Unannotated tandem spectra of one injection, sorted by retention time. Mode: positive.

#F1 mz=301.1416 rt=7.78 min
(83.0858 22) (84.0805 9) (131.9750 8) (194.8916 8) (208.1692 12) (215.9292 8) (228.9741 10) (252.0950 10) (256.1404 14) (257.1333 9) (265.1483 10) (271.1726 13) (279.1291 8) (291.1725 12) (292.2038 16) (299.2654 14) (299.3520 14) (301.1386 100)

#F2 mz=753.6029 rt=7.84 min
(121.1004 5) (149.1327 8) (163.1508 5) (169.1206 5) (177.1667 5) (181.1186 4) (195.1341 6) (203.1805 4) (245.2295 4) (249.1852 6) (263.1984 5) (323.2733 5) (341.2822 20) (359.2935 100) (360.2977 35) (383.2023 15) (395.2811 4) (753.6127 4)

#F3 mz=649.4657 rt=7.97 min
(123.0458 2) (164.0810 2) (195.0710 1) (260.2095 1) (319.2209 2) (335.2192 2) (336.2208 2) (337.2355 3) (338.2492 1) (353.2018 2) (362.6661 2) (471.3457 15) (472.3562 3) (591.2159 1) (611.3520 1) (647.3749 1) (647.4439 1) (649.4657 100)

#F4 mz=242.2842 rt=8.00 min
(122.0325 10) (127.9720 7) (141.1595 9) (152.0816 4) (193.1020 11) (200.9825 7) (201.9781 5) (202.0674 6) (212.1238 7) (234.2303 8) (242.2856 100)

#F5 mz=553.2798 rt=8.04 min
(142.0255 4) (191.1111 2) (409.2447 3) (421.2006 2) (422.2005 4) (452.2563 2) (465.2249 4) (481.2628 3) (508.2693 2) (510.2640 3) (524.2435 2) (525.2882 5) (527.9927 4) (550.3000 3) (551.2657 5) (551.3047 5) (551.3581 17) (553.2823 100)

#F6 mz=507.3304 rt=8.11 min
(104.1108 3) (145.0833 6) (155.0131 4) (281.0734 3) (339.2901 8) (341.3058 3) (421.2207 3) (461.2662 11) (462.2745 3) (462.3034 3) (467.3480 16) (473.3529 3) (475.8434 3) (477.2249 3) (504.3097 19) (505.3064 13) (505.3545 4) (507.3311 100)

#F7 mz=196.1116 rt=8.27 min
(81.0679 9) (85.0664 6) (95.0867 7) (122.1039 6) (130.9998 7) (134.1007 7) (136.0473 6) (138.1365 8) (145.1010 8) (148.9840 5) (149.0114 33) (151.0170 9) (167.0244 38) (168.0187 7) (172.0032 10) (178.1244 8) (179.0366 11) (196.1130 100)

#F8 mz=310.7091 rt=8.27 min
(133.1023 6) (135.1156 5) (149.1326 7) (215.1775 5) (231.1598 21) (240.1635 60) (249.1694 36) (287.6948 9) (288.1920 7) (292.2649 45) (293.2657 8) (296.6992 6) (299.2015 100) (299.7022 40) (300.2019 24) (308.2065 36) (308.7083 7) (309.1372 11)

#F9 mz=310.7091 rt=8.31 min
(97.9943 6) (116.0011 4) (135.1139 5) (147.1137 4) (231.1615 13) (240.1635 49) (249.1704 19) (258.1806 5) (287.6948 7) (288.1922 5) (290.1972 5) (292.2613 11) (296.7003 7) (299.2019 100) (299.7006 34) (300.2012 8) (308.2054 25) (308.7106 13)

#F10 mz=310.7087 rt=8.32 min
(97.9933 9) (119.0899 4) (135.1179 5) (139.0208 5) (231.1596 26) (240.1632 47) (249.1703 22) (258.1736 6) (279.1872 6) (287.6903 7) (292.2680 8) (296.6993 13) (299.2013 100) (299.7027 46) (300.2074 9) (308.2083 16) (308.7074 22) (309.1261 5)

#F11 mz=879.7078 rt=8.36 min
(163.1519 5) (201.0540 6) (201.1605 7) (215.1791 8) (339.2673 8) (385.3106 89) (386.3122 20) (403.3192 33) (404.3256 7) (405.3557 5) (421.2649 8) (421.3282 21) (441.3655 8) (455.3345 100) (456.3421 29) (457.3385 10) (466.3290 5) (879.7027 6)

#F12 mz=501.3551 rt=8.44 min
(121.0620 3) (129.0650 2) (139.1135 2) (177.0555 6) (201.0527 2) (255.1459 2) (281.1074 2) (423.3156 2) (425.1394 2) (444.2534 2) (460.8060 3) (479.7618 2) (483.7148 2) (492.2231 2) (498.2634 2) (498.3300 4) (499.3247 21) (501.3538 100)

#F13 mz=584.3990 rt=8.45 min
(163.0757 9) (179.0691 12) (185.1320 7) (193.1240 7) (288.0970 8) (386.3527 7) (427.3566 11) (461.3219 8) (520.3679 6) (561.3419 7) (566.3130 11) (566.3890 100) (567.3904 38) (568.3885 11) (581.3097 7) (581.3826 7) (582.4031 9) (584.3914 16)

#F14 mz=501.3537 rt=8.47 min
(97.0665 4) (97.0990 4) (155.0067 9) (185.1168 5) (195.0037 5) (231.1653 5) (235.0949 5) (315.1622 4) (317.1685 5) (318.2692 5) (391.2817 5) (440.2915 4) (483.3043 5) (498.3535 8) (498.4174 6) (499.2611 6) (499.3247 89) (501.3536 100)

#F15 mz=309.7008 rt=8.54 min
(97.9930 8) (135.1139 6) (163.1515 7) (217.1954 8) (230.1489 7) (239.1563 37) (248.1601 48) (249.1643 8) (257.1767 7) (260.1755 8) (286.6899 10) (287.1935 9) (295.6862 11) (298.1935 100) (298.6933 45) (299.1941 30) (307.2000 43) (307.6987 12)

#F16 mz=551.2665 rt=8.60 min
(184.0761 2) (393.2120 3) (421.2002 3) (421.2435 3) (423.2471 3) (435.2454 3) (449.2389 2) (479.2391 3) (495.2797 4) (507.2439 3) (508.2491 3) (523.2705 13) (524.2711 5) (534.2570 2) (536.2478 2) (537.0099 2) (548.2982 3) (551.2661 100)

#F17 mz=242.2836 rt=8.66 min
(93.0695 9) (131.0003 6) (131.0862 5) (132.0110 9) (136.9021 6) (149.0118 7) (161.1226 7) (167.1395 6) (193.0456 7) (202.9671 5) (203.0587 6) (203.2085 4) (204.0367 6) (208.8120 4) (221.1194 29) (226.8208 9) (237.0850 11) (242.2824 100)

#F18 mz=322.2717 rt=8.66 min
(98.9773 13) (107.0711 13) (113.0966 12) (137.0626 15) (169.1049 16) (171.0459 16) (213.0377 13) (234.1669 13) (243.0168 19) (259.0763 20) (270.9493 12) (282.8120 15) (292.1938 35) (292.6956 25) (308.1162 16) (312.1959 12) (312.2640 16) (322.2682 100)

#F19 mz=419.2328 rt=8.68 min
(123.0461 8) (133.1052 7) (155.0105 14) (173.0207 8) (183.0414 8) (202.1227 14) (213.0968 8) (292.1570 8) (301.0971 7) (318.1567 15) (320.1497 12) (335.1769 17) (336.1768 8) (363.1676 15) (391.2354 8) (417.3040 8) (417.3371 12) (419.2330 100)

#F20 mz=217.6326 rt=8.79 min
(81.0681 17) (93.0696 7) (95.0870 12) (119.0866 13) (123.1144 10) (130.9556 7) (131.0009 25) (133.1031 8) (137.1309 8) (146.0774 7) (149.0121 60) (150.0187 6) (165.1068 8) (167.0237 27) (168.0220 9) (187.1165 6) (197.1221 23) (206.1250 100)

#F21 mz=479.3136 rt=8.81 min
(109.1018 3) (123.1163 5) (133.0840 4) (184.0682 3) (188.1002 2) (209.1265 3) (233.0755 3) (280.1326 2) (283.1770 5) (327.2153 3) (328.1993 4) (340.7555 3) (364.1494 2) (476.2290 3) (477.2538 2) (477.3320 3) (477.4429 3) (479.3126 100)

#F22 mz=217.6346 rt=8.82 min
(131.0017 71) (149.0131 75) (150.0167 11) (150.1339 10) (151.1466 17) (164.9941 10) (167.0260 19) (170.9173 18) (177.1551 10) (183.1144 31) (192.1165 38) (195.1581 11) (197.1180 91) (201.1275 13) (204.1322 12) (205.1146 11) (206.1234 100) (207.1265 10)

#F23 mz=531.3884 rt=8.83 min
(134.8514 2) (143.0769 3) (217.1958 3) (243.1482 5) (248.0296 2) (263.2434 2) (272.0763 2) (337.2069 4) (348.2139 2) (351.1816 2) (356.2555 2) (374.2571 5) (516.3748 2) (517.2901 3) (528.2925 3) (528.3351 3) (529.3015 2) (531.3861 100)

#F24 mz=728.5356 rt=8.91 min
(131.0008 2) (149.0127 1) (197.1192 2) (206.1247 3) (243.1444 2) (319.1945 2) (337.2050 10) (338.2067 2) (374.2584 34) (374.7598 16) (375.2611 3) (376.2550 1) (377.2660 100) (378.2697 17) (379.2719 2) (551.3975 17) (551.8990 11) (552.3997 4)

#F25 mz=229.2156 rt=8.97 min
(83.0553 8) (83.0827 9) (85.1034 8) (89.0628 6) (97.0995 9) (139.1106 8) (145.1202 6) (151.1344 6) (151.9842 5) (154.9892 6) (157.9841 6) (167.0322 6) (171.1158 6) (173.1577 6) (181.9544 6) (193.1949 5) (205.0366 6) (229.2179 100)

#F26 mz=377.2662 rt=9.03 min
(123.0437 35) (140.9847 6) (152.0759 6) (161.1386 9) (185.0116 7) (255.2443 6) (262.0094 6) (305.2427 8) (317.1862 6) (330.6556 7) (333.2265 13) (335.1940 12) (351.3880 7) (358.2994 7) (359.1818 8) (361.3065 15) (362.3164 13) (377.2690 100)

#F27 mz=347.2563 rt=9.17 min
(96.0945 8) (97.1038 6) (112.0306 12) (127.1477 4) (144.0792 6) (177.1601 5) (199.1478 4) (239.2362 5) (251.1256 4) (259.1121 4) (278.2479 4) (287.1738 5) (296.1344 4) (313.1696 4) (324.1557 5) (331.2852 13) (345.1544 6) (347.2556 100)

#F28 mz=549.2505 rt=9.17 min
(131.0710 14) (219.1739 4) (391.1939 4) (405.2056 7) (419.2262 4) (420.2281 7) (421.2422 9) (433.2065 12) (435.2033 4) (448.2250 5) (461.1949 8) (493.2685 6) (494.2611 4) (521.2585 17) (522.2523 5) (523.2672 4) (547.3674 4) (549.2491 100)

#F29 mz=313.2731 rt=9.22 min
(85.1032 13) (86.0580 7) (95.0845 7) (109.1018 13) (121.1001 7) (126.1254 8) (135.1183 9) (155.0386 6) (157.1153 9) (189.0123 7) (199.0623 7) (217.0955 6) (254.9066 6) (258.2224 6) (269.2907 7) (280.1642 7) (311.2006 8) (313.2711 100)

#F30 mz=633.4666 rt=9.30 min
(83.0884 2) (184.0761 2) (224.1591 1) (279.2274 2) (295.2486 1) (335.2213 2) (337.1112 1) (337.2302 1) (347.2542 1) (393.1794 1) (470.7637 1) (472.0599 1) (482.2382 1) (538.5192 2) (570.2736 1) (631.4066 4) (631.4511 5) (633.4668 100)

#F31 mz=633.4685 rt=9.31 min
(110.1032 2) (137.0587 1) (299.2463 2) (327.2585 1) (335.1759 2) (349.2802 2) (423.2176 2) (467.8092 2) (470.3353 2) (474.3075 2) (515.4523 1) (521.4660 1) (538.5221 3) (630.3862 3) (630.4393 2) (631.4244 3) (631.4654 2) (633.4680 100)

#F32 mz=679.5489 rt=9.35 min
(231.1438 1) (331.2143 2) (348.2603 1) (349.1653 1) (349.2717 100) (350.2735 36) (350.7595 3) (351.2289 4) (351.2778 5) (353.2024 2) (353.2661 60) (354.2687 8) (513.4069 1) (513.9074 1) (514.3901 1) (515.3954 2) (515.8952 2)

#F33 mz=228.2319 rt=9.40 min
(75.9308 4) (83.0865 2) (95.0893 3) (97.0987 2) (116.9465 3) (121.0957 3) (137.0681 4) (141.0439 3) (166.9852 10) (168.9803 2) (169.0150 3) (175.1448 2) (176.0881 3) (186.9831 2) (189.9787 2) (200.9739 4) (209.1635 4) (228.2338 100)

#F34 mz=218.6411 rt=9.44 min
(83.0857 12) (95.0886 30) (97.1043 12) (100.9906 10) (131.0018 69) (135.1180 9) (139.1105 11) (148.9863 10) (149.0078 39) (167.0237 44) (168.0137 13) (197.0328 12) (198.1246 11) (207.1322 100) (208.1206 9) (210.0194 9) (216.1384 43) (217.1090 14)

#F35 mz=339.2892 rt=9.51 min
(95.0870 13) (109.1057 15) (121.1019 17) (154.9999 11) (169.0099 18) (171.9959 14) (174.9893 21) (185.0080 11) (189.0072 11) (200.9972 14) (212.0310 11) (225.0381 14) (247.2393 11) (292.2649 49) (337.0786 15) (337.1674 83) (337.2047 28) (339.2862 100)

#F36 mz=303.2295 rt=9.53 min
(81.0704 4) (86.1057 3) (97.1018 3) (121.1027 4) (123.1176 5) (135.1067 2) (136.0744 3) (149.1302 6) (151.1163 3) (189.1262 3) (193.1191 3) (203.1449 3) (221.1559 4) (227.1755 3) (269.1943 3) (287.2317 3) (288.2442 3) (303.2310 100)

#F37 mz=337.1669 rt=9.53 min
(95.0848 9) (153.0209 16) (165.0229 9) (169.0159 14) (174.9917 23) (176.9880 10) (179.0113 8) (179.0334 10) (181.0137 13) (183.0319 8) (189.0018 18) (199.0027 10) (205.0139 13) (212.9972 9) (292.2566 27) (293.2730 8) (335.1660 11) (337.1662 100)

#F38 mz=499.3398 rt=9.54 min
(89.0255 2) (115.0519 1) (125.0009 1) (140.0669 11) (155.0102 4) (184.0731 1) (229.0473 2) (242.1157 2) (244.1311 1) (372.2173 7) (373.2233 1) (479.3567 1) (484.3134 4) (496.3257 1) (496.3669 2) (497.2758 5) (497.3295 5) (499.3391 100)

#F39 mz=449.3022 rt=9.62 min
(81.0698 3) (83.0879 5) (95.0863 5) (98.9837 10) (109.1023 4) (111.1172 3) (123.1166 4) (127.0161 5) (137.0597 8) (155.0092 56) (183.0421 100) (184.0440 6) (199.0313 4) (201.0515 22) (305.2785 3) (389.3412 5) (447.2876 8) (449.3008 36)

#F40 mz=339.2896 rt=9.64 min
(97.1064 15) (142.9983 10) (153.0213 11) (157.0159 9) (167.0012 9) (183.0361 11) (189.0146 13) (191.0018 11) (199.0453 8) (247.2405 8) (292.2587 30) (293.2611 8) (319.2033 10) (337.1028 12) (337.1643 74) (337.2054 54) (337.2718 20) (339.2921 100)

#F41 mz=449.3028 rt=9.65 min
(81.0709 7) (83.0836 4) (95.0843 7) (98.9852 13) (123.1141 6) (127.0162 17) (137.0614 4) (137.1329 4) (155.0095 54) (183.0416 100) (184.0463 4) (201.0505 25) (249.2540 6) (305.2860 5) (409.3453 7) (447.2758 6) (447.3400 4) (449.3008 38)

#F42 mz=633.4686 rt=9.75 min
(137.0620 2) (198.0495 3) (216.0615 30) (217.0638 1) (273.9898 1) (452.6885 1) (502.5008 1) (532.4655 1) (538.5280 4) (587.4316 1) (613.7228 1) (620.4877 1) (624.2430 1) (630.4094 2) (631.3799 1) (631.4185 1) (631.4729 1) (633.4709 100)

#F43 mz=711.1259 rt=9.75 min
(129.0727 6) (268.0661 6) (299.2521 8) (350.2988 13) (359.0573 6) (380.2677 6) (383.1893 8) (425.0931 8) (508.2487 7) (555.2965 8) (655.1202 6) (686.7886 6) (695.9531 6) (707.5347 7) (708.4290 15) (709.4150 9) (709.4653 10) (711.1278 100)

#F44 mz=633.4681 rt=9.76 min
(101.0697 2) (145.0987 2) (173.0199 2) (198.0519 12) (205.1926 1) (211.1541 1) (216.0627 41) (217.0629 4) (320.1706 2) (326.3020 2) (350.3039 2) (417.3151 2) (417.3638 2) (538.5177 4) (559.3343 1) (631.4294 3) (631.4800 2) (633.4695 100)

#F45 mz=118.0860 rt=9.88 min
(94.9440 5) (118.0862 100)

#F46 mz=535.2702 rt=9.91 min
(109.1015 2) (142.0259 13) (397.3815 4) (398.3853 2) (433.2320 4) (434.2405 2) (447.2216 5) (448.2336 2) (448.2679 3) (461.2299 5) (463.2869 3) (464.2878 2) (476.2554 6) (487.2448 2) (506.2304 2) (507.2708 2) (520.2481 2) (535.2703 100)

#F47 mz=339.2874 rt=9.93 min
(83.0866 7) (119.0882 6) (153.1203 6) (161.0308 6) (174.0630 7) (186.0484 7) (189.1678 6) (205.2292 5) (212.9788 6) (213.1101 8) (320.0136 7) (321.2301 5) (325.2741 9) (337.0657 6) (337.1032 22) (337.2010 5) (337.2718 100) (339.2860 74)

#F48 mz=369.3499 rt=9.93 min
(88.0941 11) (97.0987 19) (107.0853 12) (109.1010 11) (133.1043 14) (156.1395 18) (167.1790 10) (175.1457 21) (177.1646 22) (189.1713 12) (205.0941 10) (229.1887 12) (243.2210 14) (250.2176 11) (348.2530 11) (367.2426 13) (367.2848 18) (369.3538 100)

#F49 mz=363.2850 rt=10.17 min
(81.0706 4) (85.1043 5) (128.9819 3) (183.0079 4) (185.0448 4) (222.0581 3) (241.1323 4) (247.2397 8) (260.2108 4) (265.2496 4) (305.0706 3) (309.9015 3) (321.2259 5) (341.2824 4) (350.2974 5) (361.2846 19) (361.3534 6) (363.2878 100)

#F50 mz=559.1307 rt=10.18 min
(145.0500 11) (175.1477 5) (223.0645 9) (226.0452 6) (227.0399 6) (285.0127 5) (301.0657 5) (355.0643 5) (356.0679 4) (371.1112 5) (372.1010 5) (373.1012 12) (394.3493 4) (411.3632 10) (412.3651 17) (413.3637 7) (557.4578 4) (559.1288 100)

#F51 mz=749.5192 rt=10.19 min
(178.0957 5) (184.0717 4) (284.1575 5) (311.2979 4) (312.2951 5) (363.2344 4) (365.2619 23) (404.1614 3) (407.2393 16) (407.2767 5) (408.2264 3) (421.2900 4) (438.3501 3) (746.4563 4) (746.4904 5) (746.5363 4) (747.5389 7) (749.5175 100)

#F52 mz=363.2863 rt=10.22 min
(97.1055 2) (99.1201 2) (135.1503 2) (176.0294 2) (227.1996 2) (237.1495 2) (242.1083 2) (267.0556 2) (277.2238 2) (321.2131 2) (338.1418 2) (339.2220 7) (340.2292 3) (357.2252 5) (358.2406 4) (361.1652 2) (361.2271 2) (363.2891 100)

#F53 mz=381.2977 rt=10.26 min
(130.9992 9) (174.9903 20) (181.0533 11) (185.0122 15) (189.0034 27) (190.9982 10) (203.0200 21) (209.0817 8) (338.3364 12) (339.1818 29) (341.1782 16) (357.1931 81) (358.1950 16) (359.1909 19) (360.1952 8) (379.2842 8) (379.3076 7) (381.2964 100)

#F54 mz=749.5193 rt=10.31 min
(284.1609 2) (337.1997 2) (337.2332 8) (338.2399 2) (363.2872 3) (377.2994 2) (391.2754 3) (406.3273 3) (407.2659 2) (435.2697 14) (436.2731 5) (463.3619 2) (495.3162 2) (746.4191 2) (746.4864 2) (747.4911 3) (747.5200 3) (749.5176 100)

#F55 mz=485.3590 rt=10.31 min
(140.9853 2) (168.9816 2) (182.0520 2) (203.9168 2) (287.2356 2) (287.8673 2) (307.2676 2) (341.2924 3) (341.9803 2) (452.3842 2) (468.3230 2) (482.2557 3) (482.3363 4) (482.3725 9) (483.2220 2) (483.2878 7) (483.3437 100) (485.3592 85)

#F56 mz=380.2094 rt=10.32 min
(131.0034 12) (174.9911 11) (176.9881 10) (181.0479 7) (185.0073 12) (187.0069 8) (189.0060 21) (195.0787 9) (203.0226 13) (207.0703 11) (241.0713 8) (337.1678 8) (339.1807 61) (340.1949 21) (357.1934 100) (358.1970 10) (359.1936 14) (378.3111 19)

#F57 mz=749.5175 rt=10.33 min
(284.1708 4) (305.2443 4) (310.3106 4) (337.2319 8) (349.2704 4) (363.2836 5) (391.2804 9) (406.3302 7) (407.2965 4) (411.2641 6) (435.2703 13) (436.2714 4) (495.3349 6) (746.5275 6) (747.4885 4) (747.5229 5) (747.5754 5) (749.5196 100)

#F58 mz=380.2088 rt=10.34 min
(130.9967 17) (143.0020 21) (174.9889 24) (176.9856 20) (185.0108 19) (189.0034 46) (190.0101 19) (199.0242 30) (201.0002 31) (203.0226 33) (225.0413 16) (337.1616 22) (339.1834 56) (340.1842 24) (341.1682 18) (357.1904 100) (358.1937 23) (378.3055 54)

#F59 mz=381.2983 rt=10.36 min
(142.9806 5) (154.9949 4) (174.9906 8) (185.0064 7) (185.0475 4) (189.0048 11) (199.0260 6) (201.0189 4) (203.0213 6) (237.1152 5) (337.1626 4) (339.1795 30) (340.1817 5) (341.1879 7) (357.1945 29) (358.1975 8) (359.1810 6) (381.2960 100)

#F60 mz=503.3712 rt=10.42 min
(85.0664 2) (140.9919 2) (175.0712 4) (207.1735 3) (219.1348 3) (275.0579 2) (325.2925 3) (335.2311 2) (439.3644 3) (454.1410 3) (457.3725 4) (483.3560 5) (485.3544 5) (486.2521 3) (495.7897 2) (500.4213 6) (501.3515 11) (503.3707 100)

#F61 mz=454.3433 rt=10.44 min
(95.0876 9) (119.0881 5) (123.1201 6) (127.0108 6) (130.0960 6) (172.0515 5) (271.2723 5) (311.1756 5) (329.2453 5) (335.2731 5) (357.2903 6) (411.8042 6) (423.7603 6) (451.3509 6) (452.3559 18) (452.4869 9) (452.5315 10) (454.3394 100)

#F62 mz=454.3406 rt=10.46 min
(149.0123 10) (159.1153 9) (172.0528 16) (181.1583 9) (189.1635 9) (203.0654 16) (248.7377 11) (257.2369 9) (283.1186 10) (305.2864 10) (363.3263 10) (419.8466 9) (420.8107 10) (451.3462 14) (452.3103 10) (452.3512 22) (452.4958 25) (454.3430 100)

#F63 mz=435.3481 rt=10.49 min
(125.0627 19) (151.0759 39) (153.0535 42) (155.0056 16) (166.0917 18) (179.1090 40) (183.0374 19) (191.1018 17) (216.1387 16) (281.1763 19) (376.3249 20) (414.3520 56) (415.3531 64) (417.3307 17) (418.2245 26) (433.2971 100) (433.8104 22) (435.3492 50)

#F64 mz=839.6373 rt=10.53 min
(155.0101 1) (184.0726 1) (409.3286 3) (410.3362 2) (431.2278 3) (431.3122 100) (432.3159 29) (433.3212 3) (837.6045 1) (839.6362 12)

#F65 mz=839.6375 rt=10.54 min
(409.3318 2) (410.3326 1) (431.3130 100) (432.3154 20) (433.3188 3) (839.6347 11)

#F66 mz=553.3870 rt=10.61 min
(145.0505 80) (146.0484 8) (149.1353 8) (161.1335 7) (189.1654 11) (205.1556 7) (209.1142 7) (217.1951 7) (245.2223 7) (409.2861 13) (409.3475 100) (410.3492 29) (411.3672 7) (528.0165 6) (528.4940 8) (536.9838 8) (539.5042 7) (551.4070 9)

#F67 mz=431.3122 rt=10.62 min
(123.0421 14) (151.0760 100) (188.1027 25) (191.1067 30) (214.1231 14) (216.1375 58) (217.1329 10) (231.1438 21) (333.1577 19) (333.1968 9) (361.2040 13) (375.2122 28) (376.2097 15) (377.2260 13) (416.2696 13) (417.2537 37) (429.3729 22) (431.3128 54)

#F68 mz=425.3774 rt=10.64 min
(83.0884 24) (95.0856 41) (109.0998 25) (149.1357 41) (151.0744 27) (155.0071 35) (161.1304 28) (163.1521 36) (175.1503 27) (183.0425 19) (233.1895 18) (287.2005 45) (297.2661 19) (407.3647 19) (409.3123 36) (423.2789 19) (423.3542 24) (425.3740 100)

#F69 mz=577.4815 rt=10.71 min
(81.0703 16) (95.0830 9) (109.0981 9) (121.1000 15) (135.1179 12) (147.1142 9) (161.1319 13) (165.1247 10) (204.0850 19) (261.2186 11) (279.2283 16) (334.1783 9) (334.2389 11) (335.2294 9) (352.2525 9) (402.3611 10) (575.4799 11) (577.4820 100)

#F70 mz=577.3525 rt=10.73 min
(81.0703 7) (95.0850 7) (97.1046 4) (121.1008 6) (149.1359 5) (160.0807 4) (167.1411 4) (175.1411 5) (257.0758 5) (279.2344 4) (297.2346 5) (352.2458 5) (494.2455 4) (574.3739 5) (575.2953 4) (575.4022 6) (575.4694 6) (577.3533 100)

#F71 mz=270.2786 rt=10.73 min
(177.0887 8) (186.1890 7) (205.0182 9) (209.1482 14) (270.2810 100)

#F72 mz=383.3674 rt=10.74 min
(95.0850 19) (97.1027 21) (100.9433 19) (133.0945 13) (147.1203 21) (160.1388 14) (161.1315 31) (162.1369 20) (175.1487 15) (203.1817 23) (213.1653 13) (245.2234 14) (257.2413 13) (259.2384 13) (292.1390 13) (365.7093 12) (369.3209 12) (383.3629 100)

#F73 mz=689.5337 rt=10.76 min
(159.1173 13) (245.1553 6) (263.2392 6) (281.2498 8) (297.2380 6) (337.2475 7) (355.2636 100) (356.2631 17) (357.2703 8) (373.2743 19) (374.2784 9) (635.5049 14) (636.4988 8) (653.5165 43) (654.5176 10) (686.4144 7) (687.4934 7) (689.5308 9)

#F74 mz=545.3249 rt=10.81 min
(116.0721 2) (193.1214 2) (211.1369 2) (219.0665 2) (225.0579 2) (281.0966 2) (288.2049 2) (348.0621 2) (375.2215 2) (417.3831 4) (455.3140 2) (465.1010 2) (522.2172 2) (542.3552 3) (542.4352 2) (543.3678 3) (543.3978 3) (545.3243 100)

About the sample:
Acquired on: maXis
Run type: pooled QC
Project: CalTech murine model autism study
Keywords: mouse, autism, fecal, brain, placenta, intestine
